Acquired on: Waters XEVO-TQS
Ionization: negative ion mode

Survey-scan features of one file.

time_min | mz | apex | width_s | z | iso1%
14.07 | 205.951 | 3.4e6 | 53 | - | -
14.07 | 298.778 | 3.2e6 | 71 | - | -
14.07 | 299.162 | 2.9e6 | 37 | - | -
14.07 | 327.266 | 2.5e6 | 21 | - | -
14.07 | 160.880 | 2.3e6 | 18 | - | -
14.07 | 336.868 | 1.8e6 | 16 | - | -
14.12 | 147.051 | 3.9e6 | 40 | - | -
14.12 | 223.621 | 2.5e6 | 21 | - | -
14.12 | 281.173 | 1.7e6 | 21 | - | -
14.20 | 298.522 | 3.4e6 | 34 | - | -
14.20 | 299.034 | 3.1e6 | 37 | - | -
14.20 | 123.299 | 3.0e6 | 18 | - | -
14.20 | 161.008 | 2.7e6 | 42 | - | -
14.20 | 179.639 | 2.5e6 | 29 | - | -
14.20 | 269.010 | 2.3e6 | 53 | - | -
14.20 | 327.202 | 2.1e6 | 29 | - | -
14.20 | 268.818 | 1.8e6 | 29 | - | -
14.25 | 147.179 | 2.5e6 | 63 | - | -
14.25 | 268.882 | 2.4e6 | 21 | - | -
14.25 | 158.832 | 2.2e6 | 21 | - | -
14.25 | 132.774 | 1.9e6 | 18 | - | -
14.29 | 253.069 | 2.4e6 | 66 | - | -
14.29 | 160.688 | 2.4e6 | 24 | - | -
14.29 | 313.118 | 2.2e6 | 29 | - | -
14.29 | 221.764 | 2.0e6 | 32 | - | -
14.34 | 175.093 | 3.1e6 | 50 | - | -
14.34 | 337.252 | 2.6e6 | 24 | - | -
14.38 | 146.987 | 3.3e6 | 140 | - | -
14.38 | 479.491 | 2.5e6 | 50 | - | -
14.38 | 326.946 | 2.4e6 | 37 | - | -
14.38 | 217.923 | 1.9e6 | 29 | - | -
14.42 | 212.353 | 3.4e6 | 29 | - | -
14.42 | 179.959 | 3.2e6 | 40 | - | -
14.42 | 169.715 | 2.3e6 | 37 | - | -
14.42 | 326.818 | 2.1e6 | 32 | - | -
14.47 | 221.828 | 3.2e6 | 45 | - | -
14.47 | 169.907 | 2.5e6 | 24 | - | -
14.47 | 167.667 | 2.0e6 | 24 | - | -
14.51 | 178.422 | 3.6e6 | 134 | - | -
14.51 | 281.430 | 2.3e6 | 29 | - | -
14.51 | 327.074 | 2.1e6 | 21 | - | -
14.51 | 312.926 | 1.8e6 | 24 | - | -
14.56 | 298.394 | 2.7e6 | 71 | - | -
14.56 | 134.823 | 2.6e6 | 50 | - | -
14.56 | 146.539 | 2.0e6 | 29 | - | -
14.56 | 420.983 | 1.6e6 | 24 | - | -
14.60 | 281.173 | 2.6e6 | 13 | - | -
14.60 | 221.956 | 2.4e6 | 24 | - | -
14.60 | 256.655 | 1.9e6 | 34 | - | -
14.64 | 224.133 | 1.9e6 | 18 | - | -
14.64 | 172.788 | 1.7e6 | 18 | - | -
14.69 | 180.151 | 2.8e6 | 29 | - | -
14.69 | 180.215 | 2.7e6 | 61 | - | -
14.69 | 326.754 | 1.9e6 | 26 | - | -
14.73 | 312.478 | 3.1e6 | 55 | - | -
14.73 | 127.909 | 2.3e6 | 21 | - | -
